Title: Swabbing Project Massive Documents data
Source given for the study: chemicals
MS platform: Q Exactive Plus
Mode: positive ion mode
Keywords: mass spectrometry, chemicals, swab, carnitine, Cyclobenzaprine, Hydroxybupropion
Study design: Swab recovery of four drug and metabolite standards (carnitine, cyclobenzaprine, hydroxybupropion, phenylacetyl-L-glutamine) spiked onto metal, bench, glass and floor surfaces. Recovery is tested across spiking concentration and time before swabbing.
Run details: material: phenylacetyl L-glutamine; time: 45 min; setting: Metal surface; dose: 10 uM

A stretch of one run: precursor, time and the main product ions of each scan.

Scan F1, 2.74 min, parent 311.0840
data <- data.frame(m_z = c(293.1749, 293.1378, 275.1974, 211.0754, 209.1171, 193.1579, 145.1013, 137.0598, 135.0809, 125.0963, 125.0599, 123.0808, 121.1016, 119.0856, 109.1014, 109.0652, 107.0858, 105.0705, 99.0444, 97.0651, 95.0860, 95.0496, 93.0704, 81.0704, 79.0549, 71.0498, 69.0704, 69.0341),
  relInt = c(47, 38, 43, 88, 44, 43, 40, 46, 41, 81, 68, 46, 38, 43, 42, 60, 68, 42, 51, 48, 88, 43, 68, 80, 38, 55, 44, 100))

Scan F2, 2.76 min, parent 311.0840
data <- data.frame(m_z = c(293.1749, 275.1640, 211.0751, 209.1171, 181.0505, 149.0961, 137.0598, 127.1115, 125.0964, 125.0600, 123.0807, 123.0441, 121.1015, 119.0862, 109.1015, 109.0653, 107.0860, 105.0705, 99.0810, 99.0445, 97.0655, 95.0859, 95.0496, 93.0704, 81.0704, 79.0549, 71.0499, 69.0341),
  relInt = c(52, 50, 73, 62, 49, 44, 80, 48, 100, 69, 64, 53, 43, 48, 62, 72, 74, 47, 50, 66, 47, 74, 65, 79, 93, 44, 48, 84))

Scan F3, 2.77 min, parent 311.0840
data <- data.frame(m_z = c(293.1754, 293.1174, 225.0548, 211.0758, 209.1174, 151.0393, 141.0701, 137.0601, 125.0963, 125.0600, 123.0806, 123.0444, 119.0860, 117.0702, 116.0624, 109.1015, 109.0651, 107.0859, 105.0705, 99.0444, 97.0654, 95.0860, 95.0496, 93.0704, 91.0548, 81.0706, 69.0342, 67.0549),
  relInt = c(41, 45, 44, 43, 45, 58, 38, 65, 100, 63, 46, 70, 43, 56, 53, 41, 56, 63, 46, 46, 38, 58, 72, 55, 46, 70, 65, 49))

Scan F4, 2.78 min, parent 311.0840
data <- data.frame(m_z = c(293.1749, 293.1134, 269.1179, 241.0858, 225.0925, 225.0556, 209.1167, 151.0391, 142.0777, 137.0597, 125.0963, 125.0600, 123.0807, 123.0443, 117.0702, 116.0624, 109.0651, 107.0859, 107.0495, 105.0704, 99.0446, 95.0859, 95.0496, 93.0702, 81.0705, 71.0497, 69.0341, 67.0549),
  relInt = c(42, 73, 60, 71, 43, 71, 45, 88, 52, 51, 91, 50, 43, 100, 99, 99, 53, 78, 44, 56, 51, 65, 68, 54, 68, 45, 68, 66))

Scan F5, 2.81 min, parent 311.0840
data <- data.frame(m_z = c(293.1750, 293.1123, 275.1984, 275.1663, 269.1176, 241.0859, 225.0552, 189.1276, 151.0393, 125.0964, 125.0598, 123.0806, 123.0442, 117.0701, 116.0624, 109.1014, 109.0652, 107.0859, 105.0702, 99.0444, 97.0654, 95.0860, 95.0496, 93.0704, 91.0548, 81.0705, 79.0548, 69.0342),
  relInt = c(53, 64, 59, 47, 47, 56, 50, 49, 73, 100, 50, 86, 67, 79, 74, 54, 51, 66, 52, 86, 51, 75, 65, 73, 56, 71, 46, 67))

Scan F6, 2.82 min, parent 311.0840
data <- data.frame(m_z = c(293.1749, 275.2007, 189.1279, 155.1071, 151.0392, 149.0962, 147.1170, 135.0807, 127.1121, 125.0964, 125.0598, 123.0808, 123.0443, 119.0858, 117.0700, 111.0806, 109.0652, 107.0859, 105.0705, 99.0444, 97.0654, 95.0859, 95.0496, 93.0703, 81.0704, 71.0498, 69.0341, 67.0549),
  relInt = c(47, 71, 72, 40, 47, 44, 39, 47, 47, 100, 48, 92, 39, 61, 45, 39, 63, 79, 49, 100, 52, 74, 62, 82, 75, 65, 73, 45))

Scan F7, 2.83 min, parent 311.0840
data <- data.frame(m_z = c(293.2115, 293.1752, 293.1366, 275.2008, 257.1902, 189.1279, 165.1281, 151.0389, 149.0961, 135.0808, 127.1121, 125.0962, 123.0807, 119.0859, 109.1015, 109.0652, 107.0860, 105.0703, 99.0446, 97.0653, 95.0860, 95.0497, 93.0704, 91.0546, 81.0705, 71.0498, 69.0342, 67.0550),
  relInt = c(35, 35, 39, 74, 37, 56, 37, 35, 46, 40, 51, 90, 100, 52, 37, 53, 72, 39, 83, 51, 78, 46, 80, 40, 56, 58, 68, 41))

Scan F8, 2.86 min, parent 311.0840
data <- data.frame(m_z = c(293.1374, 275.1977, 275.1652, 249.1463, 189.1280, 151.0392, 149.0963, 125.0964, 125.0600, 123.0807, 121.1016, 119.0857, 111.0806, 109.1016, 109.0652, 107.0859, 105.0703, 99.0446, 97.0651, 95.0861, 95.0496, 93.0704, 81.0705, 71.0498, 69.0705, 69.0342, 67.0549, 55.0551),
  relInt = c(86, 47, 41, 48, 43, 47, 52, 96, 52, 73, 40, 66, 39, 43, 55, 89, 48, 100, 42, 66, 52, 83, 76, 61, 42, 61, 49, 39))

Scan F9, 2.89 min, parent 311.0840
data <- data.frame(m_z = c(293.1748, 293.1375, 275.1650, 249.1461, 209.1163, 135.0805, 125.0963, 125.0599, 123.0807, 121.1017, 121.0651, 119.0858, 111.0807, 109.1016, 109.0652, 107.0859, 105.0702, 99.0445, 97.0653, 95.0860, 95.0497, 93.0703, 91.0549, 83.0496, 81.0705, 79.0547, 71.0497, 69.0342),
  relInt = c(52, 95, 52, 37, 40, 51, 100, 56, 59, 42, 46, 46, 39, 42, 70, 82, 47, 87, 57, 77, 49, 94, 38, 37, 60, 37, 51, 60))

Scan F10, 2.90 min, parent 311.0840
data <- data.frame(m_z = c(293.1750, 293.1384, 275.1659, 209.1167, 151.0392, 149.0964, 137.0962, 135.0805, 127.1119, 125.0962, 125.0600, 123.0806, 121.1017, 121.0653, 119.0857, 109.1014, 109.0651, 107.0859, 105.0702, 99.0445, 97.0651, 95.0860, 95.0497, 93.0702, 81.0704, 71.0498, 69.0341, 67.0549),
  relInt = c(53, 91, 52, 44, 43, 49, 46, 51, 46, 100, 76, 73, 44, 47, 51, 45, 50, 86, 55, 74, 64, 62, 63, 89, 73, 60, 65, 45))

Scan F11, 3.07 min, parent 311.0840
data <- data.frame(m_z = c(293.1747, 293.1369, 275.1642, 208.1693, 181.0497, 165.0911, 151.0754, 149.0963, 137.0597, 135.0805, 125.0964, 125.0599, 123.0806, 119.0857, 109.1015, 109.0652, 107.0859, 105.0702, 99.0444, 97.0652, 95.0861, 95.0496, 93.0703, 85.0289, 81.0705, 71.0499, 69.0342, 67.0549),
  relInt = c(62, 44, 94, 38, 79, 40, 42, 38, 47, 44, 100, 48, 82, 38, 42, 80, 81, 45, 89, 57, 77, 67, 74, 39, 60, 45, 63, 42))

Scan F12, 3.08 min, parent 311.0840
data <- data.frame(m_z = c(293.1747, 275.2003, 275.1644, 189.1278, 181.0493, 165.0910, 149.0959, 135.0807, 133.1014, 125.0962, 125.0597, 123.0806, 119.0857, 111.0808, 109.1016, 109.0652, 107.0858, 105.0702, 99.0445, 97.0651, 95.0859, 95.0496, 93.0704, 81.0705, 79.0549, 71.0498, 69.0341, 67.0548),
  relInt = c(53, 41, 56, 44, 48, 36, 47, 34, 35, 66, 48, 100, 41, 44, 45, 75, 59, 53, 94, 47, 85, 49, 65, 59, 37, 51, 60, 43))
